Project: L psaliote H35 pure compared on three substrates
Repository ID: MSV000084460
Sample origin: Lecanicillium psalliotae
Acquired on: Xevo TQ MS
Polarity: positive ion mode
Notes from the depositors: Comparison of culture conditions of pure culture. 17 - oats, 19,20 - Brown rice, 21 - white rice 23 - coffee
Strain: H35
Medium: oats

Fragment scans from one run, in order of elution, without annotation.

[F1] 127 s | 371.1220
**40-100%** 330.006 / 289.982 / 288.979
**10-40%** 355.181 / 355.076 / 355.060 / 354.133 / 352.126 / 333.976 / 333.019 / 332.973 / 331.008 / 328.082 / 327.110 / 309.121 / 306.993 / 260.984 / 246.027 / 242.082 / 238.116 / 232.991 / 199.181 / 196.099 / 181.014 / 130.051 / 86.096
**0-10%** 330.183 / 327.178 / 306.139 / 305.002 / 281.140 / 259.103 / 237.108 / 210.089 / 148.045 / 122.065

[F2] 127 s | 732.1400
**40-100%** 538.091 / 514.029 / 513.015 / 497.027 / 496.003 / 404.996
**10-40%** 713.119 / 693.103 / 673.997 / 672.970 / 656.018 / 639.034 / 578.044 / 570.055 / 556.088 / 540.036 / 531.026 / 528.999 / 515.039 / 512.988 / 499.029 / 498.041 / 498.016 / 494.997 / 492.985 / 464.973 / 425.052 / 389.006 / 381.123 / 380.040 / 363.114 / 362.977 / 345.971 / 264.975 / 250.973 / 152.065

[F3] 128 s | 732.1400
**40-100%** 513.013 / 494.999 / 404.984
**10-40%** 713.107 / 675.001 / 573.038 / 538.096 / 536.588 / 516.032 / 515.018 / 514.011 / 511.004 / 498.029 / 498.004 / 497.037 / 497.014 / 432.971 / 423.078 / 380.027 / 379.042 / 264.976
**0-10%** 677.115 / 675.101 / 673.065 / 657.076 / 595.023 / 531.034 / 491.042 / 422.013 / 419.001 / 405.020 / 376.032 / 328.967 / 321.036 / 151.040 / 86.099

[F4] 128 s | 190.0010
**40-100%** 172.039
**10-40%** 179.063 / 176.058 / 175.039 / 174.085 / 173.031 / 163.093 / 162.052 / 161.067 / 151.978 / 150.059 / 147.080 / 144.083 / 128.047 / 116.046 / 110.953 / 109.950 / 108.043
**0-10%** 174.053 / 151.045 / 150.976 / 150.048 / 148.002 / 147.065 / 137.039 / 130.025 / 105.075

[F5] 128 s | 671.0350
**40-100%** 629.959 / 608.109 / 570.051 / 550.010 / 526.039 / 480.022 / 473.002 / 460.358 / 338.025 / 334.029 / 306.028 / 304.006 / 281.019 / 272.997
**10-40%** 655.982 / 634.074 / 597.020 / 584.041 / 577.157 / 557.552 / 550.064 / 535.658 / 528.057 / 527.063 / 524.050 / 480.997 / 473.491 / 405.097 / 385.004 / 378.949 / 317.007 / 292.029 / 264.013 / 250.003 / 191.010 / 167.996

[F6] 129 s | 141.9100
**40-100%** 126.030 / 117.072 / 103.056 / 98.061
**10-40%** 128.063 / 127.049 / 126.002 / 125.026 / 116.063 / 115.064 / 115.053 / 112.039 / 103.956 / 102.014 / 100.960 / 100.948 / 98.003 / 97.063 / 97.030
**0-10%** 127.032 / 127.024 / 114.037 / 104.954 / 104.067 / 101.943 / 99.965 / 96.084 / 70.069

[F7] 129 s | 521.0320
**40-100%** 480.039 / 478.076 / 393.390 / 344.994 / 234.022
**10-40%** 506.149 / 505.070 / 489.158 / 488.193 / 487.069 / 477.116 / 476.092 / 463.060 / 462.066 / 460.065 / 445.051 / 438.228 / 410.027 / 407.044 / 400.053 / 396.998 / 388.045 / 362.027 / 360.956 / 346.998 / 328.101 / 314.032 / 305.028 / 280.053 / 273.004 / 263.088 / 259.017 / 232.002 / 231.039 / 228.078 / 155.001

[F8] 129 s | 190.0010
**40-100%** 172.044 / 163.060 / 162.050 / 150.058 / 144.042 / 110.953
**10-40%** 176.081 / 174.106 / 174.069 / 174.056 / 171.065 / 165.056 / 164.055 / 162.197 / 161.064 / 161.043 / 151.984 / 151.068 / 150.968 / 150.049 / 148.077 / 148.050 / 147.035 / 145.019 / 139.979 / 134.065 / 133.063 / 128.051 / 121.977 / 121.033 / 120.084 / 111.950 / 108.047 / 105.071

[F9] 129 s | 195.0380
**40-100%** 138.066 / 113.963
**10-40%** 180.068 / 155.974 / 114.947 / 111.984 / 72.937
**0-10%** 181.014 / 180.031 / 177.059 / 176.066 / 167.067 / 156.975 / 152.104 / 150.091 / 139.075 / 139.065

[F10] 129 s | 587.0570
**40-100%** 527.050 / 527.027
**10-40%** 568.047 / 552.083 / 549.043 / 549.016 / 547.100 / 546.058 / 537.017 / 531.010 / 530.122 / 528.078 / 528.044 / 526.054 / 520.013 / 509.021 / 501.021 / 498.061 / 485.008 / 483.037 / 481.013 / 466.011 / 459.867 / 459.001 / 455.042 / 430.993 / 386.987 / 348.960 / 318.985 / 309.993 / 282.080 / 276.055 / 239.017 / 236.034 / 226.994 / 192.990

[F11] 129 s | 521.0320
**40-100%** 461.050 / 460.513 / 396.825 / 387.001 / 364.968 / 348.049 / 344.985 / 331.050 / 285.100 / 275.000 / 230.988 / 187.015 / 173.006
**10-40%** 505.036 / 503.082 / 485.360 / 479.093 / 463.070 / 463.049 / 361.969 / 349.077 / 348.011 / 341.952 / 333.028 / 332.973 / 314.037 / 305.179 / 277.085 / 276.101 / 272.024 / 268.021 / 253.108 / 230.971 / 197.023 / 183.012 / 130.053

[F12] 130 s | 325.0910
**40-100%** 285.103
**10-40%** 310.134 / 308.111 / 286.106 / 286.007 / 285.061 / 284.149 / 284.101 / 282.136 / 278.138 / 266.134 / 218.082 / 136.061
**0-10%** 309.044 / 297.110 / 287.060 / 287.034 / 287.002 / 285.009 / 280.065 / 264.003 / 262.126 / 260.051 / 246.971 / 242.975 / 242.071 / 241.102 / 239.963 / 237.059 / 226.876 / 222.066 / 221.098 / 211.018 / 191.087 / 183.977 / 152.056

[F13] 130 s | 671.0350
**40-100%** 615.145 / 480.042 / 472.986 / 456.999 / 454.991 / 429.000 / 188.931 / 57.055
**10-40%** 629.103 / 614.144 / 609.993 / 597.081 / 595.046 / 594.994 / 539.217 / 529.039 / 505.162 / 501.029 / 497.023 / 491.103 / 490.489 / 480.017 / 455.971 / 451.976 / 444.982 / 438.987 / 408.039 / 382.063 / 329.011 / 322.991 / 319.030 / 289.020 / 249.999 / 247.004 / 230.976 / 212.053

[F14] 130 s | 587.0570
**40-100%** 531.040 / 528.042 / 527.029 / 457.021
**10-40%** 569.082 / 549.066 / 549.031 / 530.066 / 529.052 / 527.054 / 520.548 / 502.999 / 498.055 / 493.124 / 488.017 / 485.006 / 483.049 / 461.009 / 457.049 / 443.020 / 430.945 / 418.116 / 406.999 / 404.990 / 400.988 / 397.004 / 379.152 / 336.052 / 332.000 / 317.026 / 315.019 / 184.987 / 175.041 / 151.037 / 136.066 / 136.055

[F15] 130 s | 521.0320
**40-100%** 504.186 / 503.067 / 502.129 / 485.356 / 483.038 / 477.880 / 476.111 / 465.049 / 460.017 / 450.943 / 393.072 / 379.042 / 364.968 / 360.959 / 347.961 / 347.006 / 346.974 / 330.066 / 312.166 / 287.054 / 286.995 / 230.983 / 214.942 / 214.018 / 188.930 / 169.955 / 135.039
**10-40%** 506.074 / 505.063 / 461.044 / 415.063 / 351.161 / 336.159 / 313.179 / 243.058 / 158.042

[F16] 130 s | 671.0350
**40-100%** 472.988 / 457.002 / 456.983
**10-40%** 613.165 / 612.024 / 556.032 / 554.012 / 530.063 / 529.051 / 522.357 / 495.073 / 488.060 / 483.084 / 480.036 / 474.981 / 473.996 / 470.974 / 455.987 / 444.987 / 440.036 / 420.047 / 415.987 / 412.063 / 394.018 / 341.043 / 331.050 / 325.148 / 322.005 / 318.950 / 303.036 / 288.044 / 261.997 / 232.994 / 230.968 / 189.987 / 136.066

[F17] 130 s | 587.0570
**40-100%** 461.018
**10-40%** 573.038 / 549.020 / 546.073 / 545.078 / 535.218 / 531.053 / 528.036 / 525.997 / 491.014 / 489.008 / 488.063 / 471.001 / 467.030 / 467.003 / 457.024 / 443.021 / 439.030 / 408.991 / 406.120 / 404.981 / 387.005 / 383.023 / 370.051 / 345.132 / 344.969 / 312.181 / 209.994 / 117.964
**0-10%** 587.048 / 466.079 / 415.006 / 397.060 / 362.035 / 239.029 / 127.975

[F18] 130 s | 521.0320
**40-100%** 505.198 / 504.029 / 503.065 / 502.036 / 488.199 / 477.117 / 458.129 / 436.058 / 421.015 / 413.035 / 407.055 / 403.082 / 388.080 / 386.991 / 369.067 / 347.054 / 345.992 / 344.997 / 321.089 / 295.093 / 290.092 / 286.999 / 273.043 / 271.021 / 263.111 / 256.141 / 242.041 / 241.085 / 235.031 / 234.027 / 230.979 / 228.134 / 206.979 / 202.044 / 185.028 / 171.080

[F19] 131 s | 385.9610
**40-100%** 323.117
**10-40%** 371.081 / 367.101 / 346.000 / 345.970 / 344.091 / 344.066 / 341.117 / 324.115 / 324.057 / 309.053 / 304.971 / 303.961 / 302.013 / 301.083 / 275.058 / 248.115 / 237.082 / 234.124 / 234.052 / 221.978 / 216.996 / 211.069 / 211.030 / 189.996 / 179.002 / 135.046 / 70.066
**0-10%** 325.080 / 309.080 / 294.893 / 259.060 / 245.036 / 168.054 / 87.067 / 86.101

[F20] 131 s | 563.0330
**40-100%** 546.164 / 524.008 / 521.055 / 512.115 / 504.048 / 503.025 / 484.014 / 465.200 / 456.025 / 434.035 / 407.100 / 405.085 / 399.986 / 362.973 / 351.073 / 346.009 / 343.959 / 341.004 / 332.967 / 309.058 / 285.102
**10-40%** 521.153 / 501.291 / 476.055 / 475.043 / 472.039 / 457.030 / 428.054 / 392.055 / 380.979 / 373.048 / 356.070 / 313.021 / 308.033 / 219.210 / 70.060

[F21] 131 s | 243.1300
**40-100%** 198.112 / 102.090
**10-40%** 243.130 / 227.111 / 227.070 / 227.050 / 217.086 / 216.022 / 206.083 / 206.011 / 205.966 / 203.979 / 201.092 / 199.051 / 198.125 / 184.034 / 182.996 / 174.071 / 174.042 / 166.087 / 166.074 / 164.983 / 164.962 / 162.984 / 158.081 / 157.079 / 145.011 / 139.066

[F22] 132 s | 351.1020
**40-100%** 180.089 / 136.062
**10-40%** 333.129 / 310.069 / 310.046 / 292.060 / 289.105 / 235.095 / 222.100 / 193.086 / 167.070 / 139.037 / 137.059 / 97.028
**0-10%** 335.140 / 311.108 / 307.114 / 306.127 / 305.035 / 293.068 / 290.112 / 288.111 / 281.052 / 270.045 / 253.110 / 252.870 / 250.078 / 233.077 / 227.003 / 209.079 / 181.085 / 162.079 / 155.054 / 151.031 / 141.053 / 139.077

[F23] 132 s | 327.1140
**40-100%** 285.100
**10-40%** 327.114 / 312.146 / 305.129 / 288.995 / 286.108 / 283.107 / 276.084 / 247.980 / 243.128 / 229.153 / 215.136 / 130.048
**0-10%** 313.151 / 312.128 / 311.108 / 310.120 / 288.007 / 281.049 / 268.002 / 266.156 / 266.080 / 249.008 / 248.990 / 245.030 / 244.143 / 244.037 / 244.018 / 210.080 / 205.027 / 197.017 / 195.936 / 149.008

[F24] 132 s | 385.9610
**40-100%** 323.119
**10-40%** 341.119 / 324.127 / 304.975 / 234.051
**0-10%** 371.169 / 370.112 / 348.055 / 348.027 / 347.076 / 347.035 / 345.001 / 344.043 / 343.976 / 340.113 / 334.988 / 325.119 / 312.004 / 304.960 / 300.058 / 300.041 / 299.082 / 285.038 / 269.098 / 269.081 / 255.027 / 254.996 / 245.019 / 237.082 / 230.118 / 198.026 / 185.126 / 176.078 / 151.035 / 131.973 / 123.046

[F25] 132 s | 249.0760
**40-100%** 208.006 / 207.084 / 166.980
**10-40%** 232.100 / 211.019 / 208.086 / 206.105 / 203.117 / 194.974 / 186.023 / 184.991 / 180.015 / 167.981 / 138.985
**0-10%** 249.077 / 223.054 / 212.983 / 212.042 / 210.012 / 209.967 / 209.007 / 207.029 / 192.974 / 192.053 / 190.056 / 189.082 / 185.986 / 181.011 / 177.019 / 176.090 / 168.993 / 167.034 / 161.077 / 140.962 / 136.065

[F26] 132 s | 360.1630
**40-100%** 345.100 / 300.067 / 203.102 / 140.071
**10-40%** 360.160 / 345.142 / 344.088 / 343.091 / 333.049 / 323.034 / 322.029 / 320.026 / 319.043 / 318.013 / 315.041 / 303.039 / 298.113 / 296.063 / 287.109 / 286.075 / 282.010 / 276.984 / 270.254 / 228.083 / 215.031 / 210.060 / 200.093 / 182.047 / 173.968 / 157.054 / 144.086 / 130.086 / 102.090 / 102.056 / 86.095 / 84.047

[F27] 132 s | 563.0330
**40-100%** 507.050 / 484.009 / 482.141 / 477.002 / 466.081 / 457.042 / 456.021 / 405.049 / 398.014 / 361.973 / 351.053 / 331.954 / 315.054 / 304.000 / 302.046 / 260.011 / 213.056 / 213.029
**10-40%** 519.081 / 518.032 / 500.106 / 487.060 / 433.040 / 433.019 / 365.038 / 363.039 / 362.026 / 333.979 / 333.112 / 332.975 / 305.997 / 241.975 / 225.102 / 223.996 / 131.047 / 123.048

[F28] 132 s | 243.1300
**40-100%** 198.110
**10-40%** 227.047 / 206.086 / 206.008 / 204.135 / 203.083 / 199.111 / 166.083 / 142.046 / 139.061 / 138.093
**0-10%** 228.078 / 228.027 / 226.108 / 226.060 / 225.034 / 224.108 / 224.090 / 204.024 / 200.992 / 200.122 / 196.056 / 191.072 / 171.057 / 168.063 / 163.080 / 158.080 / 138.059 / 130.064 / 104.074

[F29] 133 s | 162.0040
**40-100%** 119.036
**10-40%** 144.044 / 135.067 / 134.075 / 133.077 / 133.059 / 123.043 / 105.066
**0-10%** 149.049 / 147.036 / 144.078 / 135.079 / 124.959 / 123.054 / 122.970 / 122.063 / 120.040 / 116.046 / 115.057 / 92.050 / 92.022 / 91.053 / 80.053 / 79.051

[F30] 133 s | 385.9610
**40-100%** 323.121
**10-40%** 369.164 / 324.124 / 299.075
**0-10%** 371.157 / 370.161 / 370.098 / 368.088 / 351.150 / 347.000 / 346.086 / 346.048 / 345.994 / 345.076 / 344.993 / 344.078 / 342.119 / 341.116 / 340.100 / 304.995 / 299.104 / 284.063 / 265.109 / 256.090 / 246.981 / 237.081 / 234.063 / 233.978 / 228.079 / 223.057 / 211.025 / 150.995 / 148.038 / 138.077 / 123.047 / 86.100

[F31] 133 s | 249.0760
**40-100%** 208.005 / 207.084 / 166.979
**10-40%** 211.016 / 208.088 / 206.104 / 184.987 / 167.981 / 161.077 / 138.986
**0-10%** 235.065 / 234.077 / 233.045 / 232.097 / 230.991 / 212.984 / 211.986 / 210.011 / 209.092 / 209.010 / 207.108 / 193.052 / 192.051 / 190.051 / 186.025 / 180.010 / 163.025 / 162.082 / 162.070 / 156.994 / 152.054 / 140.962 / 136.061 / 123.043 / 110.993 / 95.047

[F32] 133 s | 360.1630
**40-100%** 86.097
**10-40%** 346.040 / 344.127 / 343.168 / 343.123 / 343.085 / 342.138 / 342.015 / 330.032 / 323.032 / 321.071 / 321.023 / 320.997 / 319.047 / 318.993 / 318.056 / 318.036 / 300.014 / 296.148 / 282.009 / 279.037 / 277.999 / 277.054 / 276.997 / 258.995 / 258.107 / 252.032 / 247.130 / 236.113 / 221.059 / 199.185 / 199.171 / 166.091 / 150.053 / 110.065 / 102.054

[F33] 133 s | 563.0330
**40-100%** 527.067 / 503.043 / 457.043 / 456.033 / 456.005 / 430.093 / 423.065 / 399.983 / 361.968 / 361.020
**10-40%** 548.174 / 545.087 / 522.103 / 522.060 / 505.139 / 503.079 / 484.004 / 475.055 / 471.009 / 459.996 / 428.150 / 395.019 / 379.031 / 362.042 / 359.106 / 348.029 / 340.050 / 333.015 / 324.111 / 319.013 / 316.973 / 290.980 / 285.089 / 222.097 / 215.992 / 170.061

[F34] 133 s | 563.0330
**40-100%** 529.053 / 503.098 / 496.036 / 456.001 / 404.108 / 379.019 / 330.015 / 296.018 / 277.018 / 261.118 / 181.046
**10-40%** 547.045 / 521.073 / 506.070 / 505.147 / 461.153 / 457.106 / 432.183 / 431.091 / 405.059 / 400.057 / 392.996 / 382.060 / 363.045 / 361.975 / 345.017 / 338.052 / 333.974 / 333.055 / 321.110 / 318.132 / 302.991 / 238.997 / 238.979 / 208.011 / 120.085

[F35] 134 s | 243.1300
**40-100%** 228.072 / 227.037 / 218.074 / 206.006 / 205.986 / 204.120 / 204.076 / 197.076 / 187.070 / 182.990 / 139.060 / 114.949
**10-40%** 228.039 / 225.030 / 224.125 / 219.055 / 215.086 / 205.128 / 204.998 / 201.089 / 196.129 / 186.080 / 186.020 / 178.002 / 164.961 / 163.978 / 160.972 / 157.072 / 147.080

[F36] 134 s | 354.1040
**40-100%** 222.101
**10-40%** 223.101 / 180.088 / 162.078
**0-10%** 222.225 / 204.088 / 136.062

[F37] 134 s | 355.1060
**40-100%** 222.101
**10-40%** 223.102 / 180.088 / 162.078
**0-10%** 222.226 / 204.088 / 136.063

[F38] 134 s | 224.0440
**40-100%** 207.065 / 189.055
**10-40%** 206.081 / 190.058 / 181.089 / 163.080 / 162.078 / 161.061 / 137.064
**0-10%** 208.097 / 208.069 / 205.091 / 179.071 / 178.086 / 177.054 / 136.063 / 133.066 / 97.970

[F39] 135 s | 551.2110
**40-100%** 431.005
**10-40%** 535.215 / 533.160 / 517.203 / 507.252 / 492.043 / 491.214 / 491.019 / 489.155 / 489.067 / 475.041 / 474.016 / 449.016 / 447.096 / 445.027 / 432.015 / 421.988 / 419.014 / 418.997 / 392.996 / 392.980 / 368.013 / 364.013 / 363.000 / 361.976 / 360.990 / 344.967 / 343.954 / 333.971 / 332.966 / 317.044 / 303.018 / 205.991 / 191.060 / 160.990 / 113.032

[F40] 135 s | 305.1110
**40-100%** 305.107 / 290.071 / 276.086 / 267.139 / 264.999 / 222.042
**10-40%** 290.130 / 289.037 / 288.091 / 288.048 / 287.075 / 280.061 / 276.051 / 267.102 / 265.996 / 263.999 / 263.048 / 262.996 / 261.129 / 260.059 / 241.080 / 234.057 / 225.065 / 223.122 / 223.000 / 222.971 / 222.958 / 220.986 / 220.055 / 218.995 / 204.027 / 177.058 / 174.060 / 136.062 / 127.061 / 127.031
